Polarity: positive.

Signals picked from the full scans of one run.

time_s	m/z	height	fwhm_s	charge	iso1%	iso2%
687	258.896	1.5e1	6	-	-	-
687	101.071	2.1e1	8	-	-	-
687	171.994	1.7e1	7	-	-	-
687	125.960	9.4e0	3	-	-	-
687	101.502	6.5e0	2	-	-	-
687	102.085	5.1e0	4	-	-	-
688	101.005	7.1e0	6	-	-	-
689	101.045	1.2e1	5	-	-	-
689	270.879	9.1e0	4	-	-	-
690	182.979	6.7e1	4	-	-	-
690	110.515	1.2e1	5	-	-	-
691	354.272	7.1e0	4	-	-	-
691	139.994	3.2e1	6	-	-	-
691	140.949	9.1e0	6	-	-	-
691	354.907	5.1e0	5	-	-	-
692	113.970	3.8e1	3	-	-	-
692	129.035	6.1e0	6	-	-	-
692	184.986	8.1e1	8	-	-	-
692	101.517	5.1e0	5	-	-	-
693	109.516	4.1e0	3	-	-	-
695	172.977	2.2e1	3	-	-	-
695	145.949	2.2e1	11	-	-	-
695	159.971	1.9e1	6	-	-	-
695	299.876	4.1e0	5	-	-	-
696	100.509	4.9e1	12	-	-	-
696	109.524	5.1e0	4	-	-	-
696	141.961	6.8e1	3	-	-	-
696	130.008	1.1e1	11	-	-	-
697	126.977	9.1e0	5	-	-	-
699	153.964	1.1e1	4	-	-	-
700	113.965	4.5e1	6	-	-	-
700	143.967	4.0e1	6	-	-	-
700	257.919	9.1e0	3	-	-	-
701	308.857	4.7e0	5	-	-	-
701	102.090	7.1e0	7	-	-	-
702	130.969	5.1e1	3	-	-	-
702	113.019	4.5e1	8	-	-	-
702	110.514	7.1e0	5	-	-	-
702	112.522	3.2e1	3	-	-	-
703	110.020	7.9e1	17	-	-	-
703	142.981	1.5e1	4	-	-	-
703	166.971	1.0e1	4	-	-	-
704	145.941	1.7e1	5	-	-	-
704	153.992	1.3e1	5	-	-	-
704	110.957	6.1e0	4	-	-	-
704	151.949	4.1e0	5	-	-	-
704	100.509	3.9e1	8	-	-	-
704	285.072	3.0e0	5	-	-	-
705	141.959	6.1e1	4	-	-	-
705	143.955	3.6e1	5	-	-	-
705	282.922	1.6e1	6	-	-	-
705	144.977	1.4e1	5	-	-	-
705	130.012	1.2e1	7	-	-	-
705	110.519	1.0e1	5	-	-	-
705	112.089	3.0e0	3	-	-	-
705	128.947	2.1e1	4	-	-	-
706	147.978	9.6e0	4	-	-	-
706	1103.507	4.1e0	5	-	-	-
707	171.988	1.6e1	4	-	-	-
707	100.018	1.4e1	6	-	-	-
707	141.963	8.2e1	18	-	-	-
707	225.978	5.1e0	3	-	-	-
708	154.983	5.1e1	6	-	-	-
708	256.912	1.1e1	4	-	-	-
708	187.999	7.1e0	7	-	-	-
708	183.000	3.2e1	5	-	-	-
708	128.955	2.7e1	5	-	-	-
708	117.955	7.2e0	5	-	-	-
709	125.959	7.1e0	6	-	-	-
709	167.996	6.1e0	4	-	-	-
709	303.884	1.3e1	4	-	-	-
710	112.520	3.0e1	3	-	-	-
710	126.973	1.2e1	7	-	-	-
710	139.031	1.1e1	4	-	-	-
710	149.956	2.0e1	4	-	-	-
711	533.353	1.8e1	3	-	-	-
711	187.969	7.4e0	4	-	-	-
711	127.955	5.1e0	5	-	-	-
711	140.956	2.0e1	8	-	-	-
712	111.524	5.9e1	9	-	-	-
712	113.016	3.2e1	13	-	-	-
712	130.968	3.1e1	10	-	-	-
712	140.999	2.4e1	6	-	-	-
712	100.009	1.5e1	4	-	-	-
712	125.978	9.7e0	4	-	-	-
713	165.986	2.5e1	4	-	-	-
713	114.023	8.3e0	4	-	-	-
713	119.054	5.1e0	3	-	-	-
713	101.002	4.3e0	3	-	-	-
713	111.521	5.6e1	5	-	-	-
713	114.008	8.2e0	5	-	-	-
714	195.993	1.7e1	5	-	-	-
714	102.028	1.3e1	6	-	-	-
714	314.275	7.1e0	4	-	-	-
715	156.979	1.7e1	4	-	-	-
715	108.019	9.4e0	7	-	-	-
715	110.018	8.7e1	17	-	-	-
715	100.508	5.7e1	7	-	-	-
715	243.892	1.6e1	4	-	-	-
715	124.964	1.3e1	3	-	-	-
715	301.895	3.0e0	3	-	-	-
716	108.970	3.0e0	4	-	-	-
717	141.967	9.0e1	6	-	-	-
717	109.019	7.7e0	8	-	-	-
717	533.357	1.6e1	7	-	-	-
717	103.963	4.1e0	5	-	-	-
718	196.003	2.8e1	3	-	-	-
718	446.313	1.8e1	5	-	-	-
718	372.256	8.1e0	4	-	-	-
718	108.524	5.5e0	4	-	-	-
718	140.959	2.6e1	3	-	-	-
718	454.343	2.1e1	4	-	-	-
718	125.961	1.7e1	4	-	-	-
718	101.015	8.1e0	6	-	-	-
719	223.990	5.2e1	5	-	-	-
719	101.075	2.7e1	8	-	-	-
719	147.972	8.4e0	4	-	-	-
720	102.510	1.0e1	7	-	-	-
720	169.978	9.2e0	4	-	-	-
720	105.967	4.1e0	4	-	-	-
720	109.517	4.1e0	3	-	-	-
721	110.517	1.0e1	3	-	-	-
721	144.997	1.0e1	4	-	-	-
721	114.016	8.6e0	7	-	-	-
721	181.981	7.4e0	3	-	-	-
721	259.897	4.1e0	4	-	-	-
722	203.028	5.1e0	5	-	-	-
724	496.351	7.2e1	5	-	-	-
724	274.885	1.3e1	4	-	-	-
726	446.313	1.7e1	9	-	-	-
726	236.943	1.0e1	4	-	-	-
727	140.957	2.0e1	6	-	-	-
727	449.291	9.1e0	4	-	-	-
727	102.004	5.3e0	3	-	-	-
727	401.290	8.9e1	9	-	-	-
727	410.344	1.5e1	6	-	-	-
727	100.008	1.4e1	3	-	-	-
728	282.935	1.1e1	6	-	-	-
728	534.340	6.1e0	6	-	-	-
728	110.021	7.4e1	19	-	-	-
728	113.019	3.4e1	5	-	-	-
729	391.289	6.1e0	3	-	-	-
729	144.986	1.3e1	6	-	-	-
729	249.932	9.1e0	4	-	-	-
729	124.959	9.1e0	5	-	-	-
729	109.517	5.2e0	5	-	-	-
732	379.306	1.6e1	5	-	-	-
732	125.964	1.7e1	4	-	-	-
733	113.965	3.6e1	5	-	-	-
733	137.977	1.5e1	4	-	-	-
733	110.526	1.5e1	7	-	-	-
733	108.028	1.1e1	6	-	-	-
734	110.519	1.1e1	4	-	-	-
734	157.028	5.1e0	7	-	-	-
734	101.067	2.1e1	4	-	-	-
734	100.013	1.6e1	5	-	-	-
734	102.511	8.4e0	5	-	-	-
736	186.971	8.7e1	5	-	-	-
736	100.513	6.1e1	4	-	-	-
736	130.020	7.1e0	3	-	-	-
738	113.015	3.0e1	3	-	-	-
739	371.300	3.0e1	5	-	-	-
739	128.953	1.7e1	8	-	-	-
739	115.963	1.2e1	3	-	-	-
739	581.368	7.1e0	3	-	-	-
740	141.961	8.9e1	3	-	-	-
740	110.017	6.0e1	8	-	-	-
740	154.973	5.9e1	7	-	-	-
740	155.971	9.1e0	5	-	-	-
740	171.993	5.1e0	6	-	-	-
741	102.032	1.4e1	5	-	-	-
741	112.522	4.1e1	8	-	-	-
741	158.001	1.5e1	3	-	-	-
742	144.987	1.7e1	6	-	-	-
742	100.011	1.5e1	11	-	-	-
742	224.995	1.5e1	7	-	-	-
743	139.020	1.2e1	7	-	-	-
744	141.965	8.7e1	4	-	-	-
744	223.992	7.4e1	10	-	-	-
744	149.969	2.1e1	3	-	-	-
744	242.896	1.1e1	5	-	-	-
745	113.018	3.2e1	7	-	-	-
745	243.896	1.9e1	5	-	-	-
745	176.971	6.1e0	7	-	-	-
745	165.991	4.2e1	11	-	-	-
745	183.957	1.4e1	2	-	-	-
746	284.896	1.6e1	4	-	-	-
746	185.991	1.2e1	5	-	-	-
747	113.967	3.0e1	6	-	-	-
747	110.019	7.6e1	12	-	-	-
747	195.995	3.6e1	5	-	-	-
747	102.095	6.2e0	4	-	-	-
748	142.984	1.9e1	6	-	-	-
749	154.974	7.1e1	4	-	-	-
750	128.951	1.4e1	3	-	-	-
750	101.013	9.1e0	6	-	-	-
751	141.963	8.8e1	4	-	-	-
751	143.964	5.6e1	4	-	-	-
751	113.014	4.6e1	4	-	-	-
751	258.887	9.1e0	3	-	-	-
751	101.506	7.1e0	5	-	-	-
752	110.527	1.8e1	7	-	-	-
752	101.075	2.9e1	7	-	-	-
752	100.018	1.8e1	4	-	-	-
752	129.035	8.1e0	4	-	-	-
752	146.988	8.1e0	5	-	-	-
753	113.963	3.3e1	9	-	-	-
753	158.001	1.6e1	9	-	-	-
753	181.989	5.4e0	4	-	-	-
753	115.977	1.2e1	5	-	-	-
753	109.513	5.1e0	5	-	-	-
754	313.882	1.2e1	3	-	-	-
755	112.520	3.4e1	4	-	-	-
755	183.969	1.8e1	5	-	-	-
755	114.020	1.3e1	2	-	-	-
756	185.987	1.2e1	5	-	-	-
756	128.955	1.7e1	7	-	-	-
757	186.969	8.5e1	4	-	-	-
757	223.992	7.8e1	14	-	-	-
757	102.028	9.1e0	7	-	-	-
757	158.968	9.1e1	6	-	-	-
757	145.960	2.4e1	4	-	-	-
757	313.924	7.1e0	3	-	-	-
758	153.955	1.6e1	9	-	-	-
759	112.515	2.8e1	4	-	-	-
760	100.011	1.9e1	4	-	-	-
760	185.986	1.3e1	4	-	-	-
761	143.952	3.2e1	4	-	-	-
761	109.029	7.8e0	7	-	-	-
762	172.969	1.6e1	4	-	-	-
762	125.965	1.7e1	5	-	-	-
763	113.966	3.5e1	4	-	-	-
763	119.009	1.1e1	6	-	-	-
763	139.021	1.0e1	3	-	-	-
764	301.898	6.1e0	4	-	-	-
764	196.001	4.3e1	4	-	-	-
764	102.034	1.5e1	3	-	-	-
764	101.008	1.0e1	8	-	-	-
765	128.947	1.1e1	3	-	-	-
766	113.015	3.1e1	8	-	-	-
766	125.970	2.2e1	4	-	-	-
766	155.970	1.1e1	6	-	-	-
767	143.962	6.5e1	10	-	-	-
767	274.909	9.1e0	5	-	-	-
768	165.989	4.1e1	7	-	-	-
768	113.517	7.1e0	5	-	-	-
769	429.317	3.6e1	4	-	-	-
769	166.990	1.4e1	4	-	-	-
769	101.508	9.5e0	6	-	-	-
769	166.956	1.2e1	3	-	-	-
771	125.974	1.8e1	4	-	-	-
771	110.513	1.2e1	4	-	-	-
772	115.964	1.5e1	5	-	-	-
773	156.997	1.6e1	5	-	-	-
773	130.962	1.5e1	4	-	-	-
773	111.522	7.2e1	59	-	-	-
773	149.987	3.0e1	4	-	-	-
773	137.969	1.6e1	4	-	-	-
773	180.966	9.1e0	4	-	-	-
773	119.064	6.1e0	6	-	-	-
775	141.963	8.5e1	17	-	-	-
775	158.966	8.5e1	9	-	-	-
775	112.518	3.9e1	10	1	11	-
775	270.889	7.1e0	3	-	-	-
777	146.972	1.1e1	5	-	-	-
777	117.958	3.3e0	5	-	-	-
777	110.020	7.4e1	34	-	-	-
778	243.884	2.5e1	5	-	-	-
778	126.976	2.1e1	5	-	-	-
778	183.978	1.6e1	4	-	-	-
778	291.882	1.1e1	5	-	-	-
778	165.987	3.8e1	8	-	-	-
778	101.071	3.3e1	18	-	-	-
778	139.022	1.5e1	4	-	-	-
778	137.960	1.2e1	6	-	-	-
778	113.515	5.1e0	5	-	-	-
779	100.016	2.4e1	7	-	-	-
779	111.520	6.2e1	10	-	-	-
779	113.017	5.0e1	25	-	-	-
780	110.523	1.2e1	3	-	-	-
780	117.965	8.1e0	5	-	-	-
781	112.519	4.2e1	4	-	-	-
781	130.968	1.4e1	5	-	-	-
781	126.971	1.6e1	4	-	-	-
782	154.972	6.8e1	16	-	-	-
782	188.974	9.1e0	3	-	-	-
783	286.910	1.6e1	5	-	-	-
784	100.008	1.9e1	8	-	-	-
784	166.979	1.8e1	4	-	-	-
784	109.017	8.1e0	3	-	-	-
784	113.519	1.0e1	4	-	-	-
785	195.999	4.1e1	6	-	-	-
786	111.924	7.8e0	3	-	-	-
786	112.519	4.1e1	9	-	-	-
787	142.992	2.2e1	3	-	-	-
787	245.870	1.1e1	7	-	-	-
787	201.010	8.2e0	4	-	-	-
789	507.327	6.4e0	5	-	-	-
789	111.522	7.3e1	4	-	-	-
789	172.983	1.3e1	6	-	-	-
790	108.974	1.0e1	4	-	-	-
790	176.956	5.1e0	3	-	-	-
791	424.400	9.4e0	4	-	-	-
791	101.511	8.1e0	4	-	-	-
791	181.992	8.1e0	4	-	-	-
791	128.942	8.1e0	4	-	-	-
792	166.981	1.7e1	4	-	-	-
794	143.965	6.4e1	4	-	-	-
794	101.074	3.6e1	5	-	-	-
794	115.963	1.6e1	5	-	-	-
794	125.968	1.4e1	3	-	-	-
795	463.289	1.1e1	5	-	-	-
795	158.965	5.9e1	16	-	-	-
795	436.384	1.2e1	4	-	-	-
796	139.992	5.3e1	3	-	-	-
796	100.962	4.1e0	5	-	-	-
796	111.523	6.9e1	4	-	-	-
796	140.956	2.8e1	3	-	-	-
796	109.520	7.0e0	9	-	-	-
797	101.020	5.1e0	3	-	-	-
797	142.986	2.4e1	4	-	-	-
798	100.009	1.8e1	4	-	-	-
798	137.967	1.7e1	8	-	-	-
799	187.972	7.2e0	6	-	-	-
800	113.017	4.9e1	9	-	-	-
800	143.965	7.5e1	6	-	-	-
800	110.021	6.7e1	8	-	-	-
800	115.965	1.6e1	6	-	-	-
800	139.018	1.5e1	2	-	-	-
800	126.972	1.4e1	9	-	-	-
800	196.996	1.2e1	5	-	-	-
802	108.025	1.5e1	7	-	-	-
802	144.982	2.5e1	5	-	-	-
803	565.533	5.1e0	4	-	-	-
803	139.991	6.3e1	6	-	-	-
804	140.992	3.9e1	4	-	-	-
805	113.964	2.5e1	3	-	-	-
805	100.015	1.8e1	8	-	-	-
806	100.012	2.6e1	5	-	-	-
806	101.014	1.2e1	5	-	-	-
806	114.014	1.1e1	4	-	-	-
807	128.950	1.2e1	3	-	-	-
807	100.502	2.3e1	3	-	-	-
808	111.523	8.2e1	11	-	-	-
808	142.987	2.1e1	7	-	-	-
808	158.003	1.2e1	5	-	-	-
808	148.968	6.1e0	6	-	-	-
808	143.013	1.3e1	5	-	-	-
808	385.283	9.3e0	4	-	-	-
809	140.951	2.1e1	4	-	-	-
809	139.024	9.1e0	5	-	-	-
810	154.971	6.6e1	9	-	-	-
810	112.516	3.7e1	4	-	-	-
810	143.965	7.5e1	4	-	-	-
810	187.983	2.0e1	3	-	-	-
810	125.953	5.1e0	5	-	-	-
811	166.987	1.2e1	4	-	-	-
811	158.963	5.7e1	4	-	-	-
811	101.069	3.0e1	10	-	-	-
811	102.033	7.4e0	4	-	-	-
811	108.016	7.3e0	3	-	-	-
812	155.967	1.3e1	3	-	-	-
812	141.003	4.8e1	4	-	-	-
812	119.013	9.6e0	4	-	-	-
812	101.005	8.1e0	6	-	-	-
813	156.983	1.8e1	5	-	-	-
813	100.015	1.9e1	5	-	-	-
815	125.969	1.6e1	3	-	-	-
815	151.991	6.7e0	3	-	-	-
815	594.548	7.1e0	3	-	-	-
816	111.522	8.1e1	3	-	-	-
816	893.481	1.5e1	5	-	-	-
816	112.963	5.7e0	4	-	-	-
817	110.020	6.4e1	14	-	-	-
817	145.972	2.1e1	5	-	-	-
817	138.963	1.0e1	2	-	-	-
817	564.530	1.0e1	4	-	-	-
817	129.049	7.4e0	4	-	-	-
817	486.425	4.1e0	4	-	-	-
818	140.994	5.1e1	4	-	-	-
818	839.582	9.1e0	6	-	-	-
819	100.508	5.4e1	5	-	-	-
819	112.519	5.0e1	26	-	-	-
819	562.543	1.2e1	4	-	-	-
819	612.620	1.0e1	4	-	-	-
820	113.017	6.4e1	19	-	-	-
820	108.021	1.9e1	4	-	-	-
820	522.479	9.1e0	3	-	-	-
821	142.996	2.4e1	8	-	-	-
821	450.399	1.7e1	4	-	-	-
821	291.900	1.4e1	3	-	-	-
821	452.421	9.6e0	5	-	-	-
821	108.961	7.1e0	5	-	-	-
821	101.070	2.7e1	4	-	-	-
821	161.985	5.1e0	6	-	-	-
822	172.977	1.4e1	4	-	-	-
822	100.511	6.8e1	16	-	-	-
822	139.993	6.6e1	5	-	-	-
822	143.959	6.0e1	5	-	-	-
822	126.977	6.9e0	3	-	-	-
